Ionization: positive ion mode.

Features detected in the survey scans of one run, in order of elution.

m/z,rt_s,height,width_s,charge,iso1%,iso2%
1286.169,3108,1.8e4,110,-,-,-
470.357,3109,7.6e3,21,-,-,-
117.590,3109,4.2e3,39,-,-,-
539.624,3111,7.7e3,27,-,-,-
1103.701,3111,7.0e3,27,-,-,-
811.920,3113,9.8e3,108,-,-,-
1122.647,3113,6.6e3,12,-,-,-
377.032,3113,4.9e3,15,-,-,-
304.645,3115,4.1e3,38,-,-,-
810.399,3117,9.4e3,21,-,-,-
189.018,3117,7.3e3,32,-,-,-
376.042,3119,3.2e4,8,-,-,-
378.029,3119,1.7e4,14,-,-,-
872.578,3119,9.5e3,20,-,-,-
767.790,3119,7.0e3,18,3,92,-
304.637,3119,5.9e3,35,-,-,-
683.576,3121,1.4e4,61,-,-,-
984.354,3121,9.8e3,18,-,-,-
1288.173,3121,8.8e3,66,-,-,-
765.534,3121,7.3e3,75,-,-,-
609.243,3121,5.2e3,12,-,-,-
236.178,3121,3.6e3,30,-,-,-
903.564,3123,1.9e4,101,-,-,-
1218.775,3123,7.5e3,14,-,-,-
780.526,3125,1.9e4,14,-,-,-
585.451,3125,6.9e3,26,-,-,-
700.537,3125,6.8e3,10,-,-,-
235.165,3127,1.0e4,30,-,-,-
810.902,3127,1.0e4,35,-,-,-
619.436,3129,1.4e4,18,1,60,-
188.020,3129,9.9e3,26,-,-,-
699.596,3129,7.1e3,74,-,-,-
419.295,3131,1.6e4,10,-,-,-
378.020,3131,3.6e3,20,-,-,-
583.414,3133,2.6e4,22,1,44,-
799.440,3133,1.3e4,16,-,-,-
1121.642,3133,8.9e3,65,-,-,-
783.466,3135,2.3e4,16,1,41,-
585.431,3135,1.9e4,22,-,-,-
778.511,3135,1.7e4,16,1,43,-
792.526,3135,9.7e3,16,-,-,-
403.312,3135,7.8e3,16,-,-,-
618.422,3135,7.0e3,24,-,-,-
984.855,3135,5.5e3,14,-,-,-
811.381,3135,5.3e3,22,-,-,-
601.425,3137,2.4e4,22,1,52,-
584.423,3137,1.7e4,20,-,-,-
1123.741,3137,6.3e3,56,-,-,-
1215.785,3139,9.1e3,6,-,-,-
266.232,3141,9.7e3,12,-,-,-
740.522,3141,6.6e3,12,-,-,-
189.018,3141,6.1e3,18,-,-,-
666.580,3141,3.7e3,16,-,-,-
188.019,3143,1.1e4,33,-,-,-
586.434,3143,6.9e3,16,-,-,-
235.165,3143,6.4e3,29,-,-,-
1102.732,3143,5.7e3,20,-,-,-
1139.590,3143,5.6e3,25,-,-,-
1125.620,3143,4.5e3,45,-,-,-
553.262,3145,1.4e4,49,-,-,-
304.641,3145,8.9e3,27,-,-,-
610.211,3145,6.0e3,77,-,-,-
189.018,3145,5.3e3,20,-,-,-
378.029,3147,2.5e4,31,-,-,-
402.811,3147,9.7e3,80,2,76,-
810.433,3149,5.8e3,26,-,-,-
378.051,3151,3.7e3,15,-,-,-
734.521,3153,5.8e3,12,-,-,-
970.610,3155,7.8e3,15,-,-,-
783.466,3160,1.4e4,10,-,-,-
778.511,3160,1.3e4,10,-,-,-
799.440,3160,1.1e4,8,-,-,-
630.509,3160,8.7e3,27,-,-,-
1122.645,3160,6.3e3,31,-,-,-
613.483,3162,1.4e4,29,-,-,-
249.181,3162,8.7e3,21,-,-,-
189.018,3162,6.5e3,10,-,-,-
266.233,3166,1.1e4,59,-,-,-
1215.786,3166,5.0e3,23,-,-,-
653.572,3168,6.6e3,71,-,-,-
376.032,3170,3.4e4,23,1,19,-
1120.728,3170,7.1e3,21,-,-,-
810.901,3172,9.2e3,12,-,-,-
651.438,3172,6.8e3,29,-,-,-
470.357,3172,6.7e3,52,-,-,-
189.018,3172,4.9e3,16,-,-,-
1123.744,3174,4.5e3,22,-,-,-
379.038,3176,3.8e4,32,-,-,-
727.363,3176,6.2e3,35,-,-,-
304.645,3176,3.1e3,37,-,-,-
1495.685,3178,8.4e3,49,-,-,-
810.399,3180,6.9e3,64,-,-,-
117.590,3180,5.3e3,25,-,-,-
1133.742,3180,4.7e3,16,-,-,-
280.248,3186,7.3e3,50,-,-,-
607.292,3188,2.0e4,27,-,-,-
639.403,3190,1.8e4,26,1,47,-
655.377,3190,1.2e4,18,-,-,-
872.577,3190,5.8e3,20,-,-,-
376.043,3191,3.2e4,5,-,-,-
249.181,3191,1.3e4,54,-,-,-
235.165,3191,1.2e4,32,-,-,-
766.533,3191,1.1e4,14,-,-,-
599.373,3191,1.0e4,14,-,-,-
599.439,3191,6.8e3,20,-,-,-
768.995,3191,6.7e3,20,-,-,-
782.570,3191,6.7e3,24,-,-,-
618.435,3191,6.5e3,18,-,-,-
299.706,3193,2.4e4,16,2,40,-
1225.696,3193,1.5e4,22,1,85,-
617.401,3193,1.3e4,16,1,44,-
1357.797,3193,1.2e4,24,1,98,-
833.474,3193,8.6e3,29,-,-,-
308.711,3193,7.5e3,9,-,-,-
299.710,3193,6.7e3,27,-,-,-
587.468,3195,2.3e4,18,1,45,-
299.701,3195,1.0e4,14,2,38,-
1124.554,3195,4.6e3,13,-,-,-
749.521,3197,1.7e4,24,1,57,-
394.237,3197,1.3e4,20,2,63,-
836.591,3197,8.7e3,15,1,57,-
299.699,3197,4.2e3,13,-,-,-
716.030,3199,6.7e3,15,-,-,-
299.708,3200,7.9e3,24,-,-,-
794.579,3200,6.4e3,20,-,-,-
1185.177,3200,5.2e3,11,-,-,-
615.415,3200,4.3e3,27,-,-,-
376.032,3202,3.0e4,44,-,-,-
766.514,3202,1.0e4,25,1,55,-
768.495,3202,8.5e3,18,-,-,-
188.019,3204,9.5e3,15,-,-,-
1214.786,3204,6.0e3,18,-,-,-
189.017,3204,2.8e3,13,-,-,-
771.503,3206,3.9e4,25,1,37,-
379.038,3206,3.8e4,21,-,-,-
787.477,3206,2.5e4,31,1,64,-
553.262,3206,7.2e3,31,-,-,-
1084.693,3206,5.6e3,9,-,-,-
376.023,3206,4.2e3,14,-,-,-
236.177,3206,4.2e3,49,-,-,-
378.046,3208,4.7e3,83,-,-,-
609.243,3208,3.7e3,40,-,-,-
1495.689,3213,9.7e3,20,-,-,-
1121.642,3213,8.5e3,69,-,-,-
1132.736,3213,7.3e3,9,-,-,-
601.401,3213,6.0e3,7,-,-,-
1125.613,3213,5.2e3,20,-,-,-
780.604,3213,3.8e3,10,-,-,-
435.289,3215,1.2e4,16,-,-,-
633.415,3215,7.7e3,51,-,-,-
188.019,3215,5.7e3,10,-,-,-
810.883,3217,5.5e3,10,-,-,-
583.398,3217,4.6e3,23,-,-,-
565.404,3218,2.9e4,18,1,42,-
600.397,3218,1.3e4,24,-,-,-
299.701,3218,6.1e3,13,-,-,-
780.526,3220,1.9e4,27,1,57,-
610.212,3220,3.8e3,36,-,-,-
653.572,3222,6.6e3,19,-,-,-
610.267,3222,6.5e3,44,-,-,-
117.590,3222,5.6e3,53,-,-,-
640.406,3222,4.1e3,19,-,-,-
794.542,3224,7.1e3,15,-,-,-
1107.675,3224,4.8e3,12,-,-,-
609.441,3224,2.8e3,15,-,-,-
1287.172,3226,9.0e3,40,-,-,-
1226.701,3226,6.0e3,7,-,-,-
655.376,3226,5.4e3,21,-,-,-
379.038,3227,4.1e4,8,1,9,46
609.263,3227,1.9e4,71,-,-,-
402.811,3227,1.1e4,22,-,-,-
188.019,3227,9.7e3,36,-,-,-
189.018,3227,7.3e3,23,-,-,-
617.431,3227,3.3e3,11,-,-,-
378.020,3227,2.7e3,19,-,-,-
801.455,3229,1.1e4,13,-,-,-
764.531,3229,6.4e3,24,-,-,-
304.637,3229,3.2e3,9,-,-,-
683.075,3231,1.1e4,21,-,-,-
740.522,3231,9.6e3,21,-,-,-
1225.693,3231,7.8e3,26,-,-,-
1288.173,3231,7.5e3,13,-,-,-
1103.701,3231,4.6e3,10,-,-,-
601.399,3231,3.9e3,15,-,-,-
1139.592,3231,3.7e3,12,-,-,-
188.021,3231,3.6e3,25,-,-,-
1126.689,3233,1.0e4,29,-,-,-
553.262,3233,8.5e3,14,-,-,-
871.575,3233,5.1e3,11,-,-,-
1123.743,3233,4.5e3,31,-,-,-
1370.126,3233,4.1e3,19,-,-,-
810.879,3235,3.9e3,25,-,-,-
1084.689,3239,9.3e3,33,-,-,-
1214.780,3239,6.8e3,64,-,-,-
235.179,3241,3.6e4,33,-,-,-
813.492,3241,3.3e4,14,1,52,-
376.042,3241,2.0e4,10,-,-,-
1495.690,3241,1.1e4,16,-,-,-
859.488,3241,8.7e3,14,-,-,-
728.535,3241,7.8e3,18,-,-,-
